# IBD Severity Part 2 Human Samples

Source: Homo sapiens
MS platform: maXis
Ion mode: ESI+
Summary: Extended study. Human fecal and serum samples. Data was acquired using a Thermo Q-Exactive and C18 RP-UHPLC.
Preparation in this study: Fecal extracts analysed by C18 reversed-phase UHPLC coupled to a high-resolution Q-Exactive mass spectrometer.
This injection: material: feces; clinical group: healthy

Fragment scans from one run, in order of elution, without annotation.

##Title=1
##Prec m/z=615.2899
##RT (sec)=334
peak_mz	Abund
80.055	20
253.202	12
281.126	17
327.170	15
351.197	26
352.208	16
452.215	100
453.222	30
485.266	12
551.234	21
561.217	16
569.299	12
587.287	51
588.307	13
589.295	12
591.315	13
612.414	12
612.476	14
$$$$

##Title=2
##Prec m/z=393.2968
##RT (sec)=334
peak_mz	Abund
79.054	9
95.088	9
105.070	16
109.100	15
119.085	11
121.101	8
133.103	14
143.087	12
147.116	10
159.117	9
163.111	9
199.144	12
209.132	22
223.147	10
227.179	9
292.199	11
293.189	9
302.187	35
337.249	13
355.263	17
376.260	100
377.264	18
$$$$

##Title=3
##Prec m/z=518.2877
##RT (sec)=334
peak_mz	Abund
121.102	4
141.012	4
262.253	7
276.141	5
388.098	4
395.226	31
396.223	8
413.235	44
414.240	10
429.236	12
431.247	100
432.252	26
433.241	4
447.245	14
448.247	5
449.256	41
450.262	14
465.257	6
467.269	5
495.264	6
501.315	4
515.372	7
$$$$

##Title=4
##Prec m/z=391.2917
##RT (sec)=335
peak_mz	Abund
95.087	18
105.070	28
107.085	47
109.101	24
119.086	25
121.100	23
131.085	20
135.116	30
143.085	16
145.100	52
157.102	18
159.118	25
165.129	20
171.115	17
173.130	20
199.148	38
213.165	25
302.187	22
319.243	21
337.251	49
355.262	63
376.261	100
$$$$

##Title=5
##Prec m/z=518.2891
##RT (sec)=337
peak_mz	Abund
262.274	3
277.135	3
395.228	20
396.223	3
413.236	68
414.239	11
415.245	4
431.247	86
432.249	29
447.245	8
448.245	5
449.257	100
450.257	21
451.258	7
467.267	56
468.271	11
469.270	6
477.256	3
495.272	11
496.266	4
515.330	3
515.359	3
$$$$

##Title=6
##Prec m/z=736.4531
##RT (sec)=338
peak_mz	Abund
146.059	36
226.219	19
254.212	11
279.139	10
285.136	26
296.163	9
305.112	9
305.182	11
321.156	23
378.184	9
421.179	9
424.192	10
438.219	18
449.184	14
450.189	8
466.207	100
467.216	21
483.239	13
556.387	9
715.241	9
719.419	19
734.424	9
$$$$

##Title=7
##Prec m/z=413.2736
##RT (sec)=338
peak_mz	Abund
95.084	78
121.100	74
145.100	100
147.115	100
177.161	64
196.121	64
339.273	76
357.277	85
371.216	65
$$$$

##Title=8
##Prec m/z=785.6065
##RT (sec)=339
peak_mz	Abund
146.106	3
149.130	2
215.183	3
227.147	3
255.161	2
309.258	26
310.262	7
313.213	2
337.249	10
338.259	8
355.262	48
356.267	22
357.279	7
358.285	3
373.274	100
374.275	36
375.277	5
391.283	38
392.287	22
393.244	2
393.283	4
435.254	2
$$$$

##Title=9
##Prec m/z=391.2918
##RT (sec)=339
peak_mz	Abund
105.070	16
107.085	19
119.085	17
121.102	17
131.085	13
133.101	23
143.085	12
145.101	100
147.116	24
149.132	33
159.117	21
161.132	17
185.133	14
199.149	35
201.164	25
213.164	26
215.180	26
227.181	18
309.258	74
310.262	25
337.252	16
355.263	35
$$$$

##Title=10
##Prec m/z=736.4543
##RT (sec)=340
peak_mz	Abund
319.100	78
347.207	80
421.194	100
466.219	97
661.376	78
$$$$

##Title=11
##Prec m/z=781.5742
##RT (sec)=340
peak_mz	Abund
180.103	5
309.257	30
310.253	8
337.261	7
355.264	47
356.268	8
373.272	100
374.276	23
391.284	60
392.279	12
778.396	4
$$$$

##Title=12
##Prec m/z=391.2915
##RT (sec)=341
peak_mz	Abund
93.070	21
107.086	20
109.101	25
119.085	26
121.100	18
133.101	18
145.101	100
147.117	21
149.132	30
157.102	20
159.117	24
161.133	16
185.133	13
199.149	39
201.164	25
213.164	27
215.180	23
227.179	18
309.257	71
310.263	22
337.254	19
355.263	35
$$$$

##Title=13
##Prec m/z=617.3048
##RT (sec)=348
peak_mz	Abund
333.951	6
336.943	8
351.962	7
353.955	7
391.975	6
393.968	16
395.968	10
415.975	22
454.227	14
455.990	16
457.984	13
475.986	10
477.991	46
540.005	100
545.308	10
558.014	31
563.335	7
573.323	6
589.293	8
590.298	10
591.322	13
592.331	7
$$$$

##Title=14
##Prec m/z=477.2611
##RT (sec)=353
peak_mz	Abund
165.091	8
277.190	4
315.276	4
321.129	4
364.038	4
375.183	4
395.225	19
413.236	27
414.239	7
431.245	78
432.251	31
433.250	4
449.257	100
450.262	26
451.269	9
460.300	4
467.260	17
468.271	5
$$$$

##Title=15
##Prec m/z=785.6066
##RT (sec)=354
peak_mz	Abund
309.105	4
357.281	100
358.280	32
359.283	13
375.296	8
555.218	5
696.676	6
$$$$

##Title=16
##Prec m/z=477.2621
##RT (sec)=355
peak_mz	Abund
81.070	4
121.100	4
159.114	8
165.090	7
203.152	5
255.079	6
264.996	4
395.228	23
396.229	5
413.237	38
414.242	10
431.246	67
432.258	26
449.216	5
449.257	100
450.264	41
451.266	8
467.266	14
468.276	7
$$$$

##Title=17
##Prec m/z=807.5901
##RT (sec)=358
peak_mz	Abund
357.280	11
358.282	3
415.282	100
416.286	28
417.289	5
433.293	17
434.295	4
608.418	4
608.920	4
$$$$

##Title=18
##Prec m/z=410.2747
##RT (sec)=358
peak_mz	Abund
81.069	14
93.068	11
95.087	25
107.085	23
109.101	27
119.086	17
121.101	17
133.100	13
135.116	22
147.114	23
149.132	20
159.116	12
161.132	29
181.121	11
195.137	14
215.182	31
247.169	24
275.202	20
357.278	100
358.279	25
395.226	47
396.229	17
$$$$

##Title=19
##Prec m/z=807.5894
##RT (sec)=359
peak_mz	Abund
357.278	10
358.282	3
413.266	8
415.282	100
416.285	24
417.288	3
433.292	16
434.297	4
608.419	3
608.922	4
$$$$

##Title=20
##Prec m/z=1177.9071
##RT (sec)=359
peak_mz	Abund
357.279	99
358.282	25
359.284	3
375.290	55
376.293	13
377.294	2
393.299	9
394.301	2
767.584	10
768.584	6
785.593	100
786.596	50
787.601	12
788.601	2
$$$$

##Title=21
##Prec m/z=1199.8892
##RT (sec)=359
peak_mz	Abund
413.266	11
414.269	3
415.282	85
416.284	20
433.292	13
434.299	5
608.420	2
805.556	3
807.574	100
808.578	53
809.581	16
810.578	4
$$$$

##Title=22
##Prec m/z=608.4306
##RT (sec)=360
peak_mz	Abund
301.157	3
339.272	6
357.279	100
358.283	35
359.287	3
375.287	4
402.259	3
403.269	3
410.254	5
410.757	3
411.263	12
411.766	3
412.269	10
421.277	5
421.782	4
431.251	4
447.237	5
449.257	9
450.263	7
467.265	5
599.413	4
608.422	10
$$$$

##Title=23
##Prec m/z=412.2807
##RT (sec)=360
peak_mz	Abund
107.085	4
109.100	4
135.117	4
147.117	6
163.149	4
175.148	6
215.180	7
221.153	7
238.252	11
247.168	4
256.263	4
261.186	7
263.198	4
275.206	4
301.218	4
339.267	4
355.260	3
356.263	5
357.278	100
358.282	24
359.283	4
410.261	4
$$$$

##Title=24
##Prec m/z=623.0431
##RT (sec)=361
peak_mz	Abund
289.947	6
312.160	4
331.954	7
351.965	6
353.958	4
373.965	5
393.971	17
413.978	11
415.975	12
455.985	11
475.996	20
477.989	34
540.006	100
541.004	9
558.018	36
$$$$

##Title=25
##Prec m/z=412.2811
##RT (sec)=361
peak_mz	Abund
119.091	3
121.105	3
135.114	5
147.115	6
149.131	7
163.146	3
195.135	5
201.165	4
207.137	4
215.180	7
221.156	8
238.251	11
247.169	5
261.183	5
275.202	4
321.256	3
337.256	5
339.267	5
355.263	7
357.279	100
358.281	18
359.288	6
$$$$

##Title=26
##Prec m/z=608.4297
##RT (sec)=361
peak_mz	Abund
109.098	5
229.195	5
295.148	6
301.154	5
357.279	100
358.283	29
359.290	7
402.261	7
403.276	11
403.771	7
410.261	8
410.759	5
411.264	13
411.767	6
412.271	19
412.774	9
429.231	9
431.245	7
447.239	6
449.260	15
467.268	7
579.225	7
$$$$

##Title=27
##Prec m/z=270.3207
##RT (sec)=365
peak_mz	Abund
79.054	6
85.104	9
97.993	7
102.128	11
121.102	8
184.213	8
186.222	100
187.221	27
$$$$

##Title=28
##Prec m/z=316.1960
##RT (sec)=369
peak_mz	Abund
69.071	4
79.054	4
86.098	4
105.034	4
112.075	17
135.044	100
136.048	10
145.065	2
155.087	3
159.078	2
171.089	2
187.077	3
201.094	3
207.033	2
213.090	4
$$$$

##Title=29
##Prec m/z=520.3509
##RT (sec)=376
peak_mz	Abund
80.951	6
104.107	24
121.103	7
125.000	8
184.074	100
185.074	8
212.928	4
338.280	4
461.254	7
502.323	5
503.345	7
509.097	4
518.352	4
$$$$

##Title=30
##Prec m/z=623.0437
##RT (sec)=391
peak_mz	Abund
269.933	5
289.945	4
290.926	4
331.957	9
333.947	5
349.969	4
351.961	5
373.964	5
393.969	18
395.971	4
413.977	9
415.970	6
455.986	17
475.997	16
477.992	35
478.988	4
540.006	100
541.012	8
558.016	18
$$$$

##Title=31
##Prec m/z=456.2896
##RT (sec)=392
peak_mz	Abund
83.086	14
95.087	6
98.984	42
155.010	100
161.134	5
172.857	7
269.942	6
453.290	16
454.359	6
$$$$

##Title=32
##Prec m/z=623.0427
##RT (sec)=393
peak_mz	Abund
331.953	7
333.950	5
351.959	8
393.966	18
413.975	11
415.975	11
455.989	19
475.995	22
477.990	40
540.007	100
541.008	11
558.016	38
602.020	5
621.417	6
$$$$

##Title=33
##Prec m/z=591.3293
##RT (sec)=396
peak_mz	Abund
180.101	30
271.145	6
299.139	100
300.141	28
301.154	22
305.174	5
308.125	6
555.329	6
589.380	6
$$$$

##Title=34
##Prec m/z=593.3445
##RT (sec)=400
peak_mz	Abund
180.102	43
181.106	3
299.140	8
300.141	2
301.155	100
302.160	22
303.161	2
308.128	3
$$$$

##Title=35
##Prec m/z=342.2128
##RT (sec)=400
peak_mz	Abund
79.053	6
84.081	7
86.096	10
103.055	9
112.078	9
129.074	5
131.048	23
133.064	6
135.044	100
135.078	5
136.084	7
138.091	13
157.070	6
161.059	11
199.111	7
215.104	5
229.124	12
257.153	5
$$$$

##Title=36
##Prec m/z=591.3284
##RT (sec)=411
peak_mz	Abund
124.074	3
137.061	2
180.102	38
181.105	6
299.140	10
301.155	100
302.156	20
303.167	6
304.173	2
329.135	2
466.232	5
$$$$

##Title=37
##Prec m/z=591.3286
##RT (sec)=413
peak_mz	Abund
180.101	42
181.105	6
271.053	3
299.137	22
300.136	6
301.154	100
302.157	16
303.167	14
332.894	3
379.217	2
418.226	3
466.229	5
475.212	3
547.336	3
557.479	3
$$$$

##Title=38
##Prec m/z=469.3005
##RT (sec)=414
peak_mz	Abund
83.085	3
95.087	4
97.102	6
98.984	54
100.986	4
105.072	4
111.118	3
147.115	5
155.010	100
156.012	4
173.024	6
173.133	3
177.096	3
207.056	3
215.175	3
217.161	3
413.221	4
421.266	25
422.271	7
$$$$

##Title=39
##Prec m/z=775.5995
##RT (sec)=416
peak_mz	Abund
359.294	15
360.296	4
399.287	100
400.290	27
401.294	4
415.258	3
433.263	3
755.529	6
756.537	5
773.537	5
$$$$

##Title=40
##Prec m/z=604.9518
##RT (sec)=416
peak_mz	Abund
83.086	8
109.100	7
123.116	5
135.118	7
149.132	8
163.148	9
177.162	5
181.124	5
195.140	8
263.200	4
341.286	9
357.282	20
358.287	6
359.294	100
360.298	29
361.304	6
397.241	6
415.253	18
433.265	16
434.263	5
451.271	7
557.920	5
$$$$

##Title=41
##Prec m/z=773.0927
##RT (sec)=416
peak_mz	Abund
357.277	2
359.295	14
360.296	4
394.329	2
399.287	100
400.290	23
755.532	5
756.534	3
$$$$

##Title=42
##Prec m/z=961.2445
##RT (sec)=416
peak_mz	Abund
341.282	14
359.296	100
360.295	24
399.290	39
400.292	17
557.407	13
557.914	13
566.416	12
587.440	31
587.936	19
736.552	30
737.054	20
737.570	11
755.524	8
764.069	14
764.581	10
772.573	27
773.079	44
773.581	18
774.587	10
775.593	7
791.551	9
$$$$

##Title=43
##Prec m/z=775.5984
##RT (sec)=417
peak_mz	Abund
249.182	2
359.296	13
360.297	3
399.288	100
400.291	27
401.294	4
755.526	4
756.536	6
773.535	5
$$$$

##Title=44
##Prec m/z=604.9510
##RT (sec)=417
peak_mz	Abund
109.100	8
135.116	11
137.133	8
149.133	8
163.146	9
177.164	11
181.121	6
195.139	10
205.156	8
209.157	6
245.226	8
277.214	6
341.292	12
357.280	9
358.283	9
359.293	100
360.298	17
397.243	7
415.255	14
416.246	6
433.262	14
451.272	12
$$$$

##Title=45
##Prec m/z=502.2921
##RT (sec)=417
peak_mz	Abund
397.242	21
398.242	6
399.246	3
415.253	50
416.257	12
417.254	2
433.264	78
434.267	20
435.272	2
435.297	3
451.274	100
452.276	32
453.282	5
499.380	10
500.380	6
$$$$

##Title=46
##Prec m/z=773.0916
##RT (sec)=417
peak_mz	Abund
249.190	3
357.278	3
359.295	13
394.329	4
399.287	100
400.292	28
401.298	2
417.297	3
752.455	2
755.528	2
756.528	3
$$$$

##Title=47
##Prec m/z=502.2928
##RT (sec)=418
peak_mz	Abund
397.243	22
398.246	11
415.252	45
416.254	16
433.260	58
434.265	14
451.273	100
452.277	22
453.280	4
469.371	2
499.370	7
500.379	6
$$$$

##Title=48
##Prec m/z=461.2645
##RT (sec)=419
peak_mz	Abund
109.100	8
121.101	6
163.080	5
165.089	10
166.098	4
175.154	6
206.100	6
332.159	4
397.243	33
398.242	8
400.708	5
403.270	4
415.252	64
416.253	14
433.263	71
434.263	19
437.266	5
451.273	100
452.277	32
453.285	6
455.271	6
$$$$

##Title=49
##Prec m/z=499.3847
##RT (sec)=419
peak_mz	Abund
124.040	4
397.243	16
415.251	38
416.266	7
433.262	60
434.267	12
451.274	100
452.276	17
469.281	2
$$$$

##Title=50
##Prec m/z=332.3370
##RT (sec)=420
peak_mz	Abund
58.065	5
71.087	3
91.054	100
92.058	10
115.008	2
133.100	3
240.269	48
241.270	5
242.276	2
287.107	2
$$$$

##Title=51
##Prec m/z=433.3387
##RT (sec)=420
peak_mz	Abund
105.072	5
109.102	5
117.069	5
120.087	5
121.105	4
135.117	6
143.085	6
146.104	5
147.116	16
153.125	5
161.132	36
173.131	7
212.155	6
213.167	7
215.179	4
225.161	6
253.195	73
254.197	21
271.205	100
272.211	24
289.215	34
415.251	11
$$$$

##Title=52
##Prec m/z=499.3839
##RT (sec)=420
peak_mz	Abund
124.039	6
308.251	4
397.203	3
397.241	23
398.249	3
415.251	42
416.255	13
433.263	87
434.263	18
435.263	5
451.272	100
452.278	19
469.284	4
470.293	3
497.355	5
$$$$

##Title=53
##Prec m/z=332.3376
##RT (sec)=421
peak_mz	Abund
65.039	3
91.054	100
92.057	6
107.086	2
189.053	2
240.268	33
241.275	7
$$$$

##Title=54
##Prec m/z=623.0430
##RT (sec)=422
peak_mz	Abund
289.947	4
331.953	12
333.946	4
351.959	9
393.967	14
413.976	12
415.971	13
455.986	21
457.985	4
475.992	20
477.993	35
478.975	4
540.007	100
541.007	10
558.017	35
$$$$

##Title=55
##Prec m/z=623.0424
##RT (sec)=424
peak_mz	Abund
331.957	4
351.958	7
353.957	5
393.972	11
413.978	6
415.978	10
455.990	15
475.995	19
477.990	29
478.986	4
540.006	81
541.007	7
558.019	24
559.013	4
623.034	100
$$$$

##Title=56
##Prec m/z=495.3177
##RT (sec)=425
peak_mz	Abund
98.983	86
109.101	12
119.086	6
135.125	6
136.998	8
155.010	100
156.014	7
173.021	7
229.046	10
303.193	6
328.244	6
413.237	12
415.259	6
431.247	18
449.272	7
$$$$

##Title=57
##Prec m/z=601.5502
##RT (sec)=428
peak_mz	Abund
109.101	9
111.080	9
121.100	10
125.096	13
135.117	18
139.111	18
149.132	17
153.128	26
157.121	10
163.148	14
167.143	13
171.136	12
177.163	16
181.158	10
195.175	16
213.183	10
247.243	65
248.245	20
265.253	100
266.256	28
283.264	94
284.265	13
$$$$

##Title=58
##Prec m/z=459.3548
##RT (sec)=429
peak_mz	Abund
81.069	5
122.074	4
123.117	4
147.054	4
151.077	3
165.090	100
166.093	16
183.117	4
189.091	3
227.177	3
245.156	3
261.072	4
321.211	6
322.210	4
339.220	17
340.230	3
343.208	4
345.238	4
357.233	13
375.249	5
376.248	4
$$$$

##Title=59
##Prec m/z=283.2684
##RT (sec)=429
peak_mz	Abund
67.055	46
69.070	71
71.086	13
73.066	8
79.054	57
81.070	58
83.085	39
91.053	16
93.070	100
95.086	63
97.065	60
97.101	25
105.071	17
107.085	69
109.101	23
111.081	22
121.101	52
125.095	17
135.116	43
139.112	12
149.132	19
153.127	11
$$$$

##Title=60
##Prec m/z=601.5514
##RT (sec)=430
peak_mz	Abund
85.100	13
97.101	9
121.099	13
125.096	13
133.086	9
135.116	15
139.112	28
149.131	14
153.125	13
153.166	10
163.148	18
167.143	16
181.162	18
185.148	14
191.180	12
195.173	12
213.184	15
247.242	76
265.251	93
266.254	22
283.264	100
284.267	18
$$$$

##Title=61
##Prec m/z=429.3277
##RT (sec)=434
peak_mz	Abund
109.100	67
186.023	46
199.962	45
201.166	47
261.123	45
321.205	64
339.223	100
357.232	89
384.317	47
$$$$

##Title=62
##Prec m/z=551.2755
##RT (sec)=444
peak_mz	Abund
137.131	19
437.223	26
451.246	50
484.329	20
495.242	40
495.288	39
496.275	20
523.269	100
524.269	43
534.275	23
536.256	19
$$$$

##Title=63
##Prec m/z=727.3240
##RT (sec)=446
peak_mz	Abund
81.070	8
107.084	5
135.117	17
136.123	6
153.128	63
155.129	5
203.034	100
204.036	18
215.031	15
355.153	6
376.859	4
456.798	5
611.076	4
$$$$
